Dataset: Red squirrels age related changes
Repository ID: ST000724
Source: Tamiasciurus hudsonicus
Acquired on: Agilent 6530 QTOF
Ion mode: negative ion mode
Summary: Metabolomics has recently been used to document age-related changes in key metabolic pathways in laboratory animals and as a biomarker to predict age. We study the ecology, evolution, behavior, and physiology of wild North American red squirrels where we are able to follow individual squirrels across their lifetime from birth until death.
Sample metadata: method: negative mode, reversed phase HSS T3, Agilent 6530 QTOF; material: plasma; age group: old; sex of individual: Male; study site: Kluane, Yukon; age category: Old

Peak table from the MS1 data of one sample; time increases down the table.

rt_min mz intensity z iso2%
22.75 477.330 2.3e3 - -
22.75 353.203 2.3e3 - -
22.75 110.976 2.3e3 - -
22.75 422.138 2.2e3 - -
22.75 457.319 2.0e3 - -
22.75 517.385 2.0e3 - -
22.75 672.423 1.9e3 - -
22.75 853.610 1.9e3 - -
22.75 976.683 1.8e3 - -
22.75 901.647 1.8e3 - -
22.75 499.237 1.8e3 - -
22.76 661.400 9.8e3 - -
22.76 700.400 9.0e3 1 -
22.76 421.329 7.1e3 1 -
22.76 459.296 6.9e3 - -
22.76 449.326 6.7e3 1 -
22.76 740.522 6.2e3 1 -
22.76 117.928 5.4e3 - -
22.76 662.394 5.2e3 - -
22.76 425.327 5.1e3 - -
22.76 321.177 5.0e3 - -
22.76 663.398 5.0e3 1 -
22.76 441.319 4.8e3 - -
22.76 609.471 4.7e3 - -
22.76 659.397 4.6e3 1 -
22.76 589.446 4.3e3 1 -
22.76 591.460 4.1e3 1 57
22.76 463.332 4.0e3 - -
22.76 557.384 3.7e3 - -
22.76 640.408 3.6e3 - -
22.76 118.927 3.0e3 - -
22.76 614.504 2.7e3 - -
22.76 934.637 2.7e3 1 -
22.76 495.365 2.7e3 - -
22.76 447.320 2.5e3 - -
22.76 741.397 2.5e3 - -
22.76 703.493 2.5e3 - -
22.76 621.441 2.4e3 - -
22.76 863.556 2.3e3 - -
22.76 114.934 2.2e3 - -
22.76 684.422 2.0e3 - -
22.76 893.634 2.0e3 - -
22.76 293.183 2.0e3 - -
22.76 924.647 2.0e3 1 -
22.76 764.525 1.8e3 - -
22.76 478.313 1.8e3 - -
22.76 537.408 1.8e3 - -
22.76 628.520 1.8e3 - -
22.76 597.158 1.7e3 - -
22.77 883.676 1.0e4 1 -
22.77 436.124 9.2e3 1 83
22.77 658.393 6.5e3 - -
22.77 444.069 4.9e3 1 -
22.77 877.658 4.8e3 1 26
22.77 717.436 4.3e3 - -
22.77 725.571 3.9e3 1 45
22.77 437.123 3.1e3 - -
22.77 963.623 2.7e3 1 66
22.77 680.390 2.1e3 - -
22.77 409.321 1.8e3 - -
22.77 990.679 1.8e3 1 -
22.78 191.860 7.8e3 - -
22.78 193.857 7.7e3 - -
22.78 442.150 5.9e3 - -
22.78 473.307 5.7e3 1 -
22.78 215.032 5.1e3 - -
22.78 153.868 5.1e3 - -
22.78 396.141 4.5e3 - -
22.78 424.154 4.2e3 1 -
22.78 456.138 4.2e3 1 48
22.78 951.663 4.2e3 1 -
22.78 483.195 2.7e3 - -
22.78 197.808 2.5e3 - -
22.78 641.413 2.4e3 - -
22.78 195.852 2.4e3 - -
22.78 414.130 2.3e3 - -
22.78 444.150 2.1e3 - -
22.78 681.388 2.1e3 - -
22.78 217.031 1.9e3 - -
22.78 447.150 1.7e3 - -
22.78 195.811 1.7e3 - -
22.79 134.894 9.6e3 1 -
22.79 601.447 8.1e3 1 -
22.79 409.188 3.5e3 - -
22.79 155.865 3.2e3 - -
22.79 494.107 2.4e3 - -
22.79 676.399 2.2e3 - -
22.79 736.381 2.2e3 - -
22.79 718.430 2.1e3 - -
22.79 407.171 2.0e3 - -
22.79 702.396 1.9e3 - -
22.79 732.424 1.9e3 - -
22.79 752.399 1.8e3 - -
22.79 816.613 1.1e4 1 17
22.79 694.430 3.8e3 - -
22.79 433.170 3.3e3 - -
22.79 746.438 2.0e3 - -
22.79 707.405 1.8e3 - -
22.79 502.173 1.7e3 - -
22.80 829.652 5.1e3 1 47
22.80 569.446 4.4e3 1 -
22.80 573.361 2.4e3 - -
22.81 708.440 4.0e3 1 -
22.81 487.320 3.3e3 1 -
22.81 630.400 2.7e3 - -
22.81 653.378 2.4e3 - -
22.81 674.422 2.2e3 1 -
22.81 407.105 2.1e3 - -
22.81 394.183 2.0e3 - -
22.81 335.222 1.9e3 - -
22.81 652.382 1.7e3 - -
22.82 399.251 3.3e3 - -
22.82 355.320 2.0e3 - -
22.83 467.317 9.8e3 - -
22.83 369.298 8.7e3 1 -
22.83 552.368 7.0e3 1 -
22.83 532.304 3.5e3 - -
22.83 408.162 3.2e3 - -
22.83 415.320 1.8e3 - -
22.83 522.278 1.7e3 - -
22.84 299.259 5.4e3 - -
22.84 429.167 3.1e3 - -
22.84 417.136 2.5e3 - -
22.84 248.962 2.0e3 - -
22.84 477.178 1.8e3 - -
22.84 650.369 7.1e3 - -
22.84 494.327 6.2e3 - -
22.84 982.709 3.9e3 1 -
22.84 508.273 3.1e3 - -
22.84 668.326 2.3e3 - -
22.85 662.419 5.1e3 - -
22.86 557.454 4.1e3 - -
22.86 618.397 4.0e3 - -
22.86 792.610 3.7e3 - -
22.86 619.411 3.0e3 - -
22.87 663.416 4.2e3 1 -
22.87 153.868 4.1e3 - -
22.87 823.632 3.6e3 1 78
22.87 670.427 3.5e3 - -
22.87 613.401 3.5e3 1 -
22.87 459.198 2.6e3 - -
22.87 615.412 2.1e3 - -
22.87 778.595 1.9e3 - -
22.87 629.426 1.7e3 - -
22.88 428.187 1.2e4 - -
22.88 644.412 1.2e4 1 -
22.88 391.208 8.7e3 1 -
22.88 531.348 7.8e3 - -
22.88 191.860 7.1e3 - -
22.88 418.154 6.2e3 - -
22.88 603.494 5.8e3 - -
22.88 193.857 5.7e3 - -
22.88 414.125 5.2e3 - -
22.88 479.371 5.0e3 - -
22.88 873.646 4.9e3 1 42
22.88 610.393 4.7e3 - -
22.88 639.519 4.5e3 1 -
22.88 764.610 4.4e3 - -
22.88 495.366 4.3e3 - -
22.88 409.330 4.2e3 - -
22.88 861.680 3.9e3 - -
22.88 372.140 3.8e3 - -
22.88 534.327 3.8e3 - -
22.88 481.331 3.6e3 - -
22.88 653.400 3.5e3 - -
22.88 611.494 3.3e3 - -
22.88 535.317 3.3e3 - -
22.88 811.675 3.1e3 1 -
22.88 611.405 2.9e3 - -
22.88 195.852 2.8e3 - -
22.88 483.319 2.8e3 - -
22.88 338.157 2.6e3 - -
22.88 443.170 2.5e3 - -
22.88 413.129 2.4e3 - -
22.88 805.657 2.3e3 - -
22.88 728.401 2.2e3 1 44
22.88 879.662 2.2e3 - -
22.88 499.236 2.2e3 - -
22.88 390.128 2.1e3 - -
22.88 475.313 2.1e3 - -
22.88 434.143 1.9e3 - -
22.88 422.154 1.9e3 - -
22.88 419.164 1.9e3 - -
22.88 631.459 1.9e3 - -
22.88 685.444 1.9e3 - -
22.88 353.182 1.9e3 - -
22.88 217.031 1.8e3 - -
22.88 381.432 1.7e3 - -
22.89 688.436 1.1e4 1 22
22.89 416.077 1.0e4 - -
22.89 418.072 1.0e4 1 28
22.89 435.345 8.8e3 1 -
22.89 661.520 5.9e3 - -
22.89 215.033 5.8e3 - -
22.89 719.437 4.7e3 1 30
22.89 669.426 4.7e3 - -
22.89 478.203 4.7e3 - -
22.89 432.141 4.6e3 - -
22.89 515.355 4.2e3 - -
22.89 923.664 4.0e3 1 44
22.89 814.633 3.7e3 - -
22.89 502.188 3.6e3 1 -
22.89 653.538 3.6e3 - -
22.89 593.468 3.3e3 - -
22.89 384.162 3.3e3 - -
22.89 948.671 3.1e3 1 -
22.89 898.665 3.0e3 1 -
22.89 485.313 3.0e3 - -
22.89 702.430 2.9e3 - -
22.89 741.523 2.8e3 - -
22.89 371.228 2.6e3 - -
22.89 947.662 2.5e3 - -
22.89 703.421 2.3e3 1 -
22.89 504.175 2.2e3 - -
22.89 499.361 2.1e3 - -
22.89 590.460 2.0e3 - -
22.89 929.668 1.9e3 - -
22.89 448.347 1.9e3 - -
22.89 468.092 1.9e3 - -
22.89 897.650 1.8e3 - -
22.89 517.365 1.7e3 - -
22.89 387.207 1.1e4 - -
22.89 429.182 8.1e3 1 -
22.89 448.149 6.3e3 - -
22.89 718.427 6.0e3 - -
22.89 668.412 5.7e3 - -
22.89 694.429 5.5e3 1 -
22.89 441.227 5.1e3 - -
22.89 712.432 4.8e3 - -
22.89 389.205 4.6e3 - -
22.89 713.435 4.1e3 - -
22.89 725.469 3.7e3 - -
22.89 431.193 3.3e3 - -
22.89 591.449 3.1e3 - -
22.89 738.444 3.1e3 - -
22.89 762.449 3.0e3 - -
22.89 465.222 2.9e3 - -
22.89 98.939 2.9e3 - -
22.89 449.157 2.7e3 - -
22.89 973.677 2.6e3 1 -
22.89 468.171 2.5e3 - -
22.89 739.456 2.4e3 - -
22.89 660.412 2.4e3 - -
22.89 427.155 2.3e3 - -
22.89 462.142 2.2e3 - -
22.89 742.426 2.1e3 - -
22.89 997.676 2.1e3 - -
22.89 727.409 2.0e3 - -
22.89 661.412 2.0e3 - -
22.89 722.438 2.0e3 - -
22.89 665.425 1.9e3 - -
22.89 737.431 1.9e3 - -
22.89 506.144 1.8e3 - -
22.89 517.353 1.7e3 - -
22.90 405.173 1.3e4 1 11
22.90 597.370 5.5e3 1 40
22.90 437.328 3.5e3 - -
22.90 489.354 3.1e3 - -
22.90 459.192 2.8e3 1 -
22.90 734.451 2.8e3 1 50
22.90 772.447 1.7e3 - -
22.91 361.236 3.6e3 - -
22.91 684.438 3.0e3 - -
22.92 407.318 5.9e3 1 -
22.92 174.955 1.7e3 - -
22.94 714.438 2.5e3 - -
22.94 407.194 5.8e3 - -
22.94 595.343 4.3e3 - -
22.94 711.453 3.3e3 - -
22.94 460.150 2.9e3 - -
22.94 409.188 2.5e3 - -
22.94 682.425 1.8e3 - -
22.95 613.522 7.9e3 1 -
22.95 663.429 6.2e3 - -
22.95 609.478 6.1e3 1 -
22.95 215.032 6.1e3 - -
22.95 340.211 5.9e3 - -
22.95 458.155 5.5e3 - -
22.95 583.454 4.6e3 - -
22.95 321.210 3.6e3 - -
22.95 804.611 2.9e3 1 -
22.95 459.346 2.6e3 - -
22.95 465.352 2.5e3 - -
22.95 217.031 2.4e3 - -
22.95 685.424 2.3e3 - -
22.95 758.453 2.3e3 1 -
22.95 407.123 2.3e3 1 -
22.95 441.253 2.2e3 - -
22.95 677.468 2.0e3 - -
22.95 686.419 2.0e3 - -
22.95 843.639 2.0e3 - -
22.95 110.977 1.9e3 - -
22.95 102.934 1.8e3 - -
22.95 225.062 1.7e3 - -
22.96 591.463 1.2e4 1 -
22.96 325.185 1.2e4 1 -
22.96 438.140 1.2e4 1 72
22.96 355.266 1.1e4 - -
22.96 926.706 1.1e4 1 30
22.96 435.348 9.9e3 1 -
22.96 704.432 9.7e3 1 26
22.96 423.347 9.7e3 1 -
22.96 662.426 8.9e3 - -
22.96 411.347 8.9e3 1 -
22.96 740.523 8.6e3 1 20
22.96 589.447 8.5e3 1 -
22.96 468.182 8.3e3 1 13
22.96 957.712 8.0e3 1 29
22.96 721.463 7.5e3 1 -
22.96 883.706 7.4e3 1 37
22.96 593.477 6.9e3 - -
22.96 741.393 5.1e3 - -
22.96 379.175 4.8e3 1 -
22.96 857.521 4.6e3 1 29
22.96 305.180 4.4e3 - -
22.96 644.438 4.1e3 - -
22.96 485.210 3.8e3 1 -
22.96 323.188 3.7e3 - -
22.96 969.666 3.6e3 1 53
22.96 715.444 3.5e3 1 -
22.96 994.715 3.3e3 1 40
22.96 645.443 3.1e3 - -
22.96 727.609 3.1e3 - -
22.96 940.686 3.1e3 1 43
22.96 497.374 3.1e3 - -
22.96 457.238 2.9e3 - -
22.96 688.455 2.6e3 1 -
22.96 617.435 2.6e3 - -
22.96 453.358 2.6e3 - -
22.96 397.328 2.6e3 - -
22.96 676.465 2.5e3 - -
22.96 684.423 2.5e3 - -
22.96 455.361 2.4e3 - -
22.96 728.602 2.2e3 - -
22.96 477.317 2.1e3 - -
22.96 342.211 2.1e3 - -
22.96 930.698 2.1e3 1 -
22.96 114.934 2.0e3 - -
22.96 595.466 1.8e3 - -
22.97 393.286 9.1e3 - -
22.97 669.578 7.8e3 1 -
22.97 665.432 7.8e3 1 53
22.97 461.317 6.4e3 1 -
22.97 951.695 6.2e3 1 27
22.97 905.829 6.2e3 1 -
22.97 601.449 4.2e3 1 -
22.97 573.448 3.9e3 - -
22.97 395.282 2.6e3 - -
22.97 293.180 1.9e3 - -
22.97 449.164 1.8e3 - -
22.97 824.410 1.7e3 1 -
22.98 444.171 8.3e3 - -
22.98 191.860 7.7e3 - -
22.98 193.857 7.1e3 - -
22.98 508.341 5.3e3 - -
22.98 426.172 5.1e3 1 -
22.98 398.159 5.1e3 1 -
22.98 446.087 4.5e3 1 -
22.98 900.639 4.3e3 - -
22.98 416.145 3.2e3 - -
22.98 197.810 1.9e3 - -
22.98 810.430 1.8e3 - -
22.99 680.433 3.1e3 1 -
22.99 752.410 3.0e3 1 79
22.99 435.184 3.0e3 - -
22.99 657.401 2.3e3 - -
22.99 502.176 2.3e3 - -
22.99 459.156 2.1e3 - -
22.99 367.242 1.1e4 1 46
22.99 696.441 5.1e3 1 -
22.99 586.367 4.9e3 - -
22.99 710.462 3.4e3 - -
22.99 748.449 2.8e3 - -
22.99 450.165 2.7e3 - -
22.99 102.937 2.0e3 - -
22.99 756.517 1.9e3 - -
22.99 475.185 1.7e3 1 -
23.00 399.250 6.4e3 - -
23.00 573.479 4.4e3 - -
23.00 634.427 3.4e3 - -
23.00 725.463 2.8e3 1 -
23.00 389.221 2.2e3 - -
23.00 432.185 2.1e3 - -
23.00 641.465 2.0e3 - -
23.00 396.198 1.9e3 - -
23.00 712.447 1.7e3 - -
23.01 678.453 6.0e3 1 -
23.01 531.346 5.6e3 - -
23.01 495.365 3.7e3 1 -
23.01 409.122 3.0e3 - -
23.01 533.355 2.1e3 - -
23.02 410.178 6.1e3 - -
23.03 429.180 4.2e3 - -
23.03 174.954 2.3e3 - -
23.04 407.317 5.4e3 1 -
23.04 622.414 3.2e3 - -
23.04 623.429 1.9e3 - -
23.04 337.235 9.6e3 1 -
23.04 388.148 5.0e3 - -
23.04 615.535 5.0e3 1 -
